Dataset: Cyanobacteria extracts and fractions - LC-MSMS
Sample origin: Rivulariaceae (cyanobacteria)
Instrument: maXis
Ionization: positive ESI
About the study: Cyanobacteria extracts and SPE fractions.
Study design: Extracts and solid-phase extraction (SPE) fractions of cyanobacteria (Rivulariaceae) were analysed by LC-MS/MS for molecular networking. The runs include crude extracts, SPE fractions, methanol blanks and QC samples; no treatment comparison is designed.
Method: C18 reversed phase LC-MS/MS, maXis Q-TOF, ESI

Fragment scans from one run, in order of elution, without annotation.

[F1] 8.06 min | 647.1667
#mz	height [%]
223.043	3
239.054	2
299.046	3
314.068	3
315.059	3
317.194	8
355.061	4
356.056	5
357.060	3
371.076	3
576.153	5
577.146	4
602.490	3
644.417	6
644.486	3
645.128	3
645.518	3
647.164	100

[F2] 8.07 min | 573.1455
#mz	height [%]
223.045	3
225.039	3
227.023	2
237.063	9
238.063	5
239.061	7
281.037	2
283.035	3
284.997	2
286.994	2
299.049	5
300.050	4
301.047	7
355.060	2
356.062	2
357.058	6
358.059	2
573.145	100

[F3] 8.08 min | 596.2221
#mz	height [%]
147.040	17
149.020	27
167.032	27
221.065	21
223.047	18
225.025	24
237.062	74
238.063	25
239.076	44
266.983	18
281.038	25
284.996	52
299.049	59
300.050	24
311.085	18
355.061	100
356.060	42
357.054	20

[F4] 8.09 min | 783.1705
#mz	height [%]
223.046	1
224.050	1
284.994	1
299.048	1
355.061	1
356.061	1
357.055	1
359.020	1
361.018	1
431.082	1
573.143	3
574.145	2
575.151	1
779.538	1
780.043	1
781.176	2
781.483	1
783.171	100

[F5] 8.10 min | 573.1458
#mz	height [%]
223.046	3
225.041	3
227.022	2
237.062	9
238.063	4
239.061	7
281.037	2
283.036	3
286.995	3
299.049	5
300.050	4
301.047	7
302.048	2
355.060	2
356.061	2
357.059	6
358.059	2
573.146	100

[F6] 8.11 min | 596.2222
#mz	height [%]
149.019	24
167.032	20
221.066	23
223.046	30
225.025	31
237.062	100
238.063	37
239.077	43
266.985	20
281.038	32
284.996	33
285.998	18
299.049	72
300.048	23
311.087	27
355.060	84
356.062	36
357.058	24

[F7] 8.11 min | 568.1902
#mz	height [%]
149.020	11
167.032	10
223.045	37
225.025	24
237.062	100
238.063	21
239.062	11
266.985	11
281.037	29
284.996	27
299.049	80
300.050	20
301.048	11
355.060	60
356.061	20
357.060	12
359.019	11
415.030	10

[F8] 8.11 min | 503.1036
#mz	height [%]
73.010	8
147.040	14
149.020	47
167.032	36
168.034	9
239.076	12
281.037	48
282.037	9
283.018	12
299.050	100
300.050	28
301.046	13
326.956	13
341.009	7
344.967	32
345.964	12
359.021	11
415.031	11

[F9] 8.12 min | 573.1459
#mz	height [%]
223.046	3
225.043	3
237.063	9
238.063	4
239.061	6
281.037	2
283.035	3
284.996	2
286.994	2
299.050	6
300.050	3
301.048	8
302.047	2
355.062	2
356.061	2
357.058	6
358.059	2
573.146	100

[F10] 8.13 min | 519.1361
#mz	height [%]
73.011	7
147.040	14
149.020	30
167.033	26
223.045	14
225.025	26
239.078	9
281.038	38
282.038	10
283.020	10
299.049	100
300.050	26
301.048	13
326.955	10
344.967	21
345.967	5
359.019	7
415.030	9

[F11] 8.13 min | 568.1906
#mz	height [%]
149.019	10
167.032	10
223.046	34
225.025	24
237.062	100
238.063	22
239.062	9
266.985	10
281.038	28
284.997	27
299.049	77
300.050	21
301.048	9
355.060	57
356.061	20
357.058	12
359.019	11
415.030	10

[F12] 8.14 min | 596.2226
#mz	height [%]
73.010	15
147.039	16
149.018	28
167.032	19
221.066	21
239.078	41
240.081	13
266.984	27
281.035	19
282.037	13
284.996	88
285.995	30
299.050	72
300.048	17
355.059	100
356.062	47
357.057	19
418.989	17

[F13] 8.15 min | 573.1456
#mz	height [%]
223.046	4
224.046	2
225.025	3
225.042	3
237.063	9
238.063	5
239.060	7
281.036	2
283.034	3
284.997	2
286.995	3
299.049	5
300.051	3
301.048	8
356.060	3
357.059	7
358.059	3
573.145	100

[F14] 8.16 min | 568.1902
#mz	height [%]
149.020	13
167.032	12
223.046	37
225.026	23
237.062	100
238.063	24
239.063	10
266.983	11
281.038	28
284.996	24
299.049	84
300.049	22
301.046	12
355.060	65
356.062	23
357.058	13
359.019	11
371.092	10

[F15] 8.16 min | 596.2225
#mz	height [%]
149.020	20
167.030	22
221.065	18
237.060	16
239.077	49
240.078	16
266.985	35
281.038	19
284.996	86
286.997	17
299.048	86
300.051	24
301.046	19
344.972	18
355.060	100
356.061	58
357.056	28
418.993	18

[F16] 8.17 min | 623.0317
#mz	height [%]
223.045	4
284.996	4
289.929	5
299.048	4
331.943	6
351.950	8
355.062	10
393.963	17
413.969	12
415.965	11
455.982	14
457.979	4
475.989	16
477.985	29
540.004	78
541.005	10
558.016	26
623.031	100

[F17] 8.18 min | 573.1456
#mz	height [%]
223.047	3
225.041	4
237.064	9
238.064	5
239.060	8
281.039	3
283.033	4
284.999	3
286.996	4
299.051	5
300.050	5
301.047	9
355.060	3
356.062	3
357.059	8
358.064	2
417.026	3
573.145	100

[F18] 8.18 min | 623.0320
#mz	height [%]
223.045	5
269.923	4
284.996	6
299.050	5
331.944	9
351.949	5
355.060	11
393.962	18
413.970	13
415.966	11
455.984	17
457.977	6
475.988	18
477.984	34
540.003	88
541.006	11
558.014	25
623.032	100

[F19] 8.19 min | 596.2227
#mz	height [%]
73.010	14
149.019	28
167.032	33
221.065	26
239.076	42
240.078	15
266.983	35
281.036	22
284.996	84
285.999	19
286.994	14
299.048	49
300.051	26
355.061	100
356.060	45
357.059	37
400.976	17
418.990	16

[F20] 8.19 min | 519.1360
#mz	height [%]
73.010	6
147.040	12
149.021	28
167.032	31
223.045	10
225.025	16
239.078	10
281.038	32
282.039	8
283.020	8
299.049	100
300.050	24
301.049	15
326.954	10
344.966	22
345.966	7
359.018	10
415.032	11

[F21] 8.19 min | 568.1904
#mz	height [%]
149.019	9
167.033	12
223.045	37
225.025	27
237.062	100
238.065	20
239.061	10
281.037	30
282.038	10
284.996	26
299.049	77
300.050	22
301.047	16
344.965	9
355.060	62
356.061	19
357.060	13
415.030	12

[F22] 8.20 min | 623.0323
#mz	height [%]
223.045	5
284.998	4
289.930	7
291.926	4
331.943	10
351.950	8
353.946	5
355.060	10
393.963	21
413.971	12
415.965	11
455.981	15
475.990	18
477.985	30
540.004	85
541.005	10
558.016	28
623.031	100

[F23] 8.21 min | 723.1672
#mz	height [%]
140.991	3
161.068	2
237.071	3
272.108	5
299.046	6
357.064	4
415.033	3
529.457	7
584.367	2
632.500	3
650.505	3
707.550	3
719.500	2
720.483	15
720.990	5
721.180	13
721.480	10
723.167	100

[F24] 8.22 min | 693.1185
#mz	height [%]
147.041	1
149.023	1
167.035	1
300.053	1
315.151	1
415.023	1
416.027	1
417.032	1
537.961	2
633.151	9
634.154	5
635.146	4
678.636	1
690.506	2
691.106	1
691.143	1
691.466	2
693.118	100

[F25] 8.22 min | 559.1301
#mz	height [%]
73.012	2
223.047	3
225.040	3
226.027	3
266.992	2
284.996	3
286.993	4
299.055	3
300.052	2
301.048	5
355.060	3
357.057	9
517.320	4
556.426	2
557.114	3
557.359	2
557.436	34
559.130	100

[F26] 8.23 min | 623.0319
#mz	height [%]
223.045	4
289.930	5
331.943	10
333.939	4
351.951	5
355.059	7
393.963	18
395.956	4
413.970	11
415.967	11
455.982	13
457.977	5
475.990	18
477.986	33
540.004	87
541.007	8
558.015	26
623.032	100

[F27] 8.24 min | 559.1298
#mz	height [%]
97.068	2
223.047	4
224.044	4
225.041	5
227.023	3
285.998	2
286.993	5
299.048	2
301.045	2
355.063	2
356.060	3
357.061	7
359.065	2
556.445	4
557.110	5
557.388	2
557.437	13
559.128	100

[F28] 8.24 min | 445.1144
#mz	height [%]
73.011	38
101.065	11
147.040	37
149.019	88
150.018	15
151.016	13
167.032	66
168.033	14
207.015	19
223.045	14
225.025	72
324.977	25
325.976	13
341.008	52
343.002	26
359.019	100
360.017	31
361.019	30

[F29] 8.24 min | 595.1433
#mz	height [%]
73.010	42
147.039	42
149.019	100
167.032	100
221.066	32
239.078	44
266.984	35
281.039	29
284.996	62
299.049	62
300.049	19
355.060	97
356.059	27
357.057	25
400.977	41
418.991	44
419.986	25
474.998	18

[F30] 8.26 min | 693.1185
#mz	height [%]
149.020	1
223.046	1
225.041	1
299.049	1
300.052	1
301.045	1
357.057	1
402.976	1
416.030	1
417.025	1
491.049	1
633.148	1
634.151	1
635.145	1
693.118	100
